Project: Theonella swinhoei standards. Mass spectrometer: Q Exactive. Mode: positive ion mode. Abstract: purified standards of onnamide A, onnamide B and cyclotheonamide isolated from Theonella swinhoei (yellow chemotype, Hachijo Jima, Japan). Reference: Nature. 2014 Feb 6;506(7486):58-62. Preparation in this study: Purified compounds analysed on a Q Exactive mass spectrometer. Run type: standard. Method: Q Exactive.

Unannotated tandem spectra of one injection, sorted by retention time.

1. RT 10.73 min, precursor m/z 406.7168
- Big peaks [20-100%]: 181.086 283.139
- Mid-size peaks [5-20%]: 70.066 125.096 135.080 153.091 175.118 182.089 197.080 198.112
- Small peaks [0-5%]: 107.086 111.080 112.087 123.080 151.076 201.098 284.141 351.208

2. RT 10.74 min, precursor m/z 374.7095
- Big peaks [20-100%]: 181.086
- Mid-size peaks [5-20%]: 135.080 153.091 158.092 175.119 182.089 198.112
- Small peaks [0-5%]: 70.066 107.086 163.075 274.002

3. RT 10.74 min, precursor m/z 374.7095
- Big peaks [20-100%]: 135.080 175.119 181.086
- Mid-size peaks [5-20%]: 125.096 153.091 163.075 182.089 198.113
- Small peaks [0-5%]: 133.064 158.092

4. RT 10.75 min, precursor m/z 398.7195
- Big peaks [20-100%]: 181.086 198.112
- Mid-size peaks [5-20%]: 125.096 135.080 153.091 158.092 163.075 182.089
- Small peaks [0-5%]: 70.066 93.070 107.086 112.087 133.065 159.094 175.119 199.117 289.340

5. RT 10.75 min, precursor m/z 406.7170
- Big peaks [20-100%]: 181.086 283.139
- Mid-size peaks [5-20%]: 87.079 92.039 135.080 153.091 158.092 163.075 175.118 182.089 198.112
- Small peaks [0-5%]: 70.066 73.064 81.070 83.086 95.086 100.087 107.086 111.081 112.087 125.096 139.075 180.102 265.166 284.141

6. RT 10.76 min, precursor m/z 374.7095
- Big peaks [20-100%]: 135.080 181.086
- Mid-size peaks [5-20%]: 153.090 175.119 182.089 198.112 355.734
- Small peaks [0-5%]: 85.958 161.182

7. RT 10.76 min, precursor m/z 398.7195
- Big peaks [20-100%]: 135.080 181.086 198.113
- Mid-size peaks [5-20%]: 92.046 125.096 153.091 175.118 182.089
- Small peaks [0-5%]: 70.066 95.086 107.085 137.060 139.075

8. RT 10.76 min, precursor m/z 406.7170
- Big peaks [20-100%]: 135.080 181.086 283.140
- Mid-size peaks [5-20%]: 70.066 87.079 153.091 175.118 182.088 198.112 284.143
- Small peaks [0-5%]: 100.087 111.080 112.087 125.096 158.093 216.122 224.091

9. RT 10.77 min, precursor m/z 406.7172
- Big peaks [20-100%]: 135.080 181.086 198.112 283.139
- Mid-size peaks [5-20%]: 87.080 92.040 100.087 125.096 175.119 182.090 284.140
- Small peaks [0-5%]: 73.064 107.086 112.087 153.091 201.097 213.036

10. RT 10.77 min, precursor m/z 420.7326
- Big peaks [20-100%]: 181.085
- Mid-size peaks [5-20%]: 135.080 153.091 182.089 198.112
- Small peaks [0-5%]: 125.096 158.093 175.119

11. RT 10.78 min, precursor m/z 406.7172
- Big peaks [20-100%]: 135.080 181.086 198.112 283.140
- Mid-size peaks [5-20%]: 70.066 87.079 100.087 125.096 153.091 175.119
- Small peaks [0-5%]: 107.085 108.935 148.031 182.090

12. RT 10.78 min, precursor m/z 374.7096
- Big peaks [20-100%]: 175.119 181.086
- Mid-size peaks [5-20%]: 107.086 135.081 153.091 182.089 198.112
- Small peaks [0-5%]: 70.065 125.096 158.092 213.991

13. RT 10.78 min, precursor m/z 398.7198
- Big peaks [20-100%]: 181.085 198.112
- Mid-size peaks [5-20%]: 92.046 125.096 135.080 153.091 175.118 182.089
- Small peaks [0-5%]: 107.086

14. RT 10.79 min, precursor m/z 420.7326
- Big peaks [20-100%]: 181.086
- Mid-size peaks [5-20%]: 135.080 153.091 175.119 182.090 198.112
- Small peaks [0-5%]: 107.086 125.096 158.093

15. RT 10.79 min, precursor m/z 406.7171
- Big peaks [20-100%]: 181.085 198.112 283.138
- Mid-size peaks [5-20%]: 70.066 92.046 125.096 135.080 153.090 175.119 182.089
- Small peaks [0-5%]: 60.900 97.028 97.880 107.086 125.059 158.092 163.075 284.143 340.223

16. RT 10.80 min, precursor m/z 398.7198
- Big peaks [20-100%]: 181.086 198.112
- Mid-size peaks [5-20%]: 125.096 135.080 153.091 175.119 182.089
- Small peaks [0-5%]: 70.066 201.097

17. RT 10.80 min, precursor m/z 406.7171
- Big peaks [20-100%]: 135.080 181.086 283.138
- Mid-size peaks [5-20%]: 70.066 87.080 125.096 153.090 175.118 182.089 198.111
- Small peaks [0-5%]: 100.079 107.086 112.087 122.849 284.143

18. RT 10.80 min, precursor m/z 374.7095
- Big peaks [20-100%]: 135.080 175.118 181.086 198.112
- Mid-size peaks [5-20%]: 107.086 125.096 153.091 163.075 182.089
- Small peaks [0-5%]: 69.034 85.953 158.092 263.310 335.004 351.200 351.992

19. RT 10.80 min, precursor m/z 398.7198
- Big peaks [20-100%]: 135.080 181.086 198.112
- Mid-size peaks [5-20%]: 125.096 153.091 175.119 182.089
- Small peaks [0-5%]: 95.086 107.086 151.074 163.074

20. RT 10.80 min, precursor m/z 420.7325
- Big peaks [20-100%]: 135.080 181.085
- Mid-size peaks [5-20%]: 70.066 92.039 125.096 153.091 182.089 198.112
- Small peaks [0-5%]: 107.085 175.119 199.114

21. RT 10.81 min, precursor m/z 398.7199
- Big peaks [20-100%]: 181.085
- Mid-size peaks [5-20%]: 125.096 135.080 153.091 175.119 182.089 198.112
- Small peaks [0-5%]: 70.066 95.086 112.087 133.064 201.097

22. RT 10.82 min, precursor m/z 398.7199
- Big peaks [20-100%]: 135.081 181.086
- Mid-size peaks [5-20%]: 70.066 125.096 153.091 175.119 182.089 198.112 201.097
- Small peaks [0-5%]: 107.086

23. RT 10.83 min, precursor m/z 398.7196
- Big peaks [20-100%]: 181.085
- Mid-size peaks [5-20%]: 125.096 135.080 153.091 175.118 182.088 198.111
- Small peaks [0-5%]: 70.066

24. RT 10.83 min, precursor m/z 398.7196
- Big peaks [20-100%]: 135.080 181.086
- Mid-size peaks [5-20%]: 125.096 153.091 175.118 182.089 198.112
- Small peaks [0-5%]: 70.066 158.092 163.075 201.098

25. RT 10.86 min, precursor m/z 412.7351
- Big peaks [20-100%]: 135.080 181.085
- Mid-size peaks [5-20%]: 125.096 153.091 175.118 198.113
- Small peaks [0-5%]: 70.066 107.086 158.092 163.075 182.089 283.139

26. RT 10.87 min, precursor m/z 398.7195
- Big peaks [20-100%]: 181.086
- Mid-size peaks [5-20%]: 135.080 153.091 175.118 182.089 198.112
- Small peaks [0-5%]: 70.066 81.984 92.040 107.086 112.087 125.096 147.079 158.092 201.098 264.024

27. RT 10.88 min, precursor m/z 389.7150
- Big peaks [20-100%]: 135.080 175.120 181.086 198.112
- Mid-size peaks [5-20%]: 92.040 125.096 153.090 182.089
- Small peaks [0-5%]: 70.066 95.086 107.085 112.088 149.024 151.075 158.093 163.075

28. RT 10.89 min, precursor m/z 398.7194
- Big peaks [20-100%]: 135.080 181.086
- Mid-size peaks [5-20%]: 70.066 125.096 153.091 175.119 182.089 198.112 201.098
- Small peaks [0-5%]: 92.039 101.036 107.086 111.072 112.087 124.107 264.971

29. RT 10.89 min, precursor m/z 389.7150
- Big peaks [20-100%]: 135.080 181.086 198.112
- Mid-size peaks [5-20%]: 107.085 125.096 153.091 163.075 175.119 182.089
- Small peaks [0-5%]: 70.066

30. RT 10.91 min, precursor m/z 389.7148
- Big peaks [20-100%]: 135.080 175.119 181.085 198.112
- Mid-size peaks [5-20%]: 125.096 153.091 182.089
- Small peaks [0-5%]: 93.070 107.086 119.023 147.000 149.023 149.096 159.117

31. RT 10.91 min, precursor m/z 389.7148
- Big peaks [20-100%]: 135.080 175.118 181.086 198.112
- Mid-size peaks [5-20%]: 111.081 125.096 153.091 182.089
- Small peaks [0-5%]: 70.066 131.050 133.065 149.023 163.075

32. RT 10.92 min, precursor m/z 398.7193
- Big peaks [20-100%]: 181.086 198.112
- Mid-size peaks [5-20%]: 125.096 135.080 153.091 158.092 175.119 182.089
- Small peaks [0-5%]: 70.066 107.086 139.076 312.168

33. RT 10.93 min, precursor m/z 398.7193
- Big peaks [20-100%]: 135.081 181.086 198.112
- Mid-size peaks [5-20%]: 153.091 175.119 182.088
- Small peaks [0-5%]: 70.066 107.086 125.096 158.092 163.074 201.098

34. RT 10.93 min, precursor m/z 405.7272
- Big peaks [20-100%]: 181.086 198.112
- Mid-size peaks [5-20%]: 107.086 125.096 135.080 153.091 175.119 182.089
- Small peaks [0-5%]: 70.066 158.093 163.074 283.139

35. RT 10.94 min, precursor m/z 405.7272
- Big peaks [20-100%]: 135.080 181.085 198.112
- Mid-size peaks [5-20%]: 125.096 153.091 175.119 182.089
- Small peaks [0-5%]: 70.066 158.092 163.075

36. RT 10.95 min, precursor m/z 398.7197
- Big peaks [20-100%]: 135.080 181.086 198.112
- Mid-size peaks [5-20%]: 92.039 125.096 153.091 175.120 182.088 201.098
- Small peaks [0-5%]: 70.066 107.086 109.065 112.087 163.075 203.986 277.887

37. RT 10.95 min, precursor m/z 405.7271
- Big peaks [20-100%]: 181.085
- Mid-size peaks [5-20%]: 107.085 125.096 135.080 153.091 175.118 182.089 198.113
- Small peaks [0-5%]: 70.066 92.039 322.368

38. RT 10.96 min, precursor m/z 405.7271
- Big peaks [20-100%]: 181.086
- Mid-size peaks [5-20%]: 70.066 135.080 153.091 198.112
- Small peaks [0-5%]: 107.086 125.096 175.118 182.089

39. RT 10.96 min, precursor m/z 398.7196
- Big peaks [20-100%]: 181.086 198.112
- Mid-size peaks [5-20%]: 92.039 125.097 135.080 153.091 175.119 182.089 201.098
- Small peaks [0-5%]: 70.066 107.085 112.087 163.075 224.774

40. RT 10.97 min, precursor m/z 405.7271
- Big peaks [20-100%]: 181.086 198.112
- Mid-size peaks [5-20%]: 107.086 135.080 153.090 175.119 182.089
- Small peaks [0-5%]: 70.066 125.096 158.092 163.074

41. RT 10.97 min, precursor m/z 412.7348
- Big peaks [20-100%]: 181.085
- Mid-size peaks [5-20%]: 70.066 135.080 182.088 198.112 283.139
- Small peaks [0-5%]: 92.047 107.086 125.096 153.091 158.092 175.118

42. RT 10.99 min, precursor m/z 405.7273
- Big peaks [20-100%]: 181.085
- Mid-size peaks [5-20%]: 70.066 125.096 135.080 153.091 182.089 198.112
- Small peaks [0-5%]: 107.085 112.087 175.118

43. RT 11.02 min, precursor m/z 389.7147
- Big peaks [20-100%]: 95.086 151.075 175.119 197.081
- Mid-size peaks [5-20%]: 92.046 109.065 123.080 133.065 135.080 153.054 167.069 169.086 181.085 198.084
- Small peaks [0-5%]: 67.055 121.065 139.075 149.059 158.092 214.105 304.271 378.248

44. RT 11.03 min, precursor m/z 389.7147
- Big peaks [20-100%]: 133.064 151.075 175.119 197.080
- Mid-size peaks [5-20%]: 95.086 121.065 123.080 153.055 158.092 181.086 198.084 214.107
- Small peaks [0-5%]: 109.065 135.080 149.060 151.849 152.079 167.069 169.085

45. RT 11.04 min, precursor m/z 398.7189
- Big peaks [20-100%]: 181.086
- Mid-size peaks [5-20%]: 125.096 135.080 175.119 182.089 198.112
- Small peaks [0-5%]: 70.066 95.086 107.086 112.087 153.091 201.099

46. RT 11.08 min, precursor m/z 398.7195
- Big peaks [20-100%]: 135.080 181.086
- Mid-size peaks [5-20%]: 70.066 153.091 175.118 182.089 198.112 201.097
- Small peaks [0-5%]: 95.086 158.091 233.122

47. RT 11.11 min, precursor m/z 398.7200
- Big peaks [20-100%]: 135.080 181.086 198.112
- Mid-size peaks [5-20%]: 70.066 92.039 125.096 153.091 175.119 182.089 309.154
- Small peaks [0-5%]: 107.086 112.087 116.071 163.074 372.224

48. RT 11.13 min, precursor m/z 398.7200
- Big peaks [20-100%]: 135.081 181.086
- Mid-size peaks [5-20%]: 92.046 107.086 153.091 175.119 182.089 198.113 309.155
- Small peaks [0-5%]: 70.066 125.096 163.075 199.114

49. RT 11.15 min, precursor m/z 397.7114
- Big peaks [20-100%]: 181.085 198.112 309.154
- Mid-size peaks [5-20%]: 107.086 125.096 135.080 175.119 182.088
- Small peaks [0-5%]: 70.066 151.074 153.091 158.092 163.075 310.159

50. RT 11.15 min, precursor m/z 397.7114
- Big peaks [20-100%]: 181.086 198.112 309.155
- Mid-size peaks [5-20%]: 70.066 125.096 135.080 153.090 175.119 182.089
- Small peaks [0-5%]: 111.080 112.087 163.075

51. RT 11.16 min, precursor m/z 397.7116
- Big peaks [20-100%]: 181.085 198.112 309.155
- Mid-size peaks [5-20%]: 70.066 125.096 135.080 175.118 182.089
- Small peaks [0-5%]: 107.085 153.091 188.107 310.157
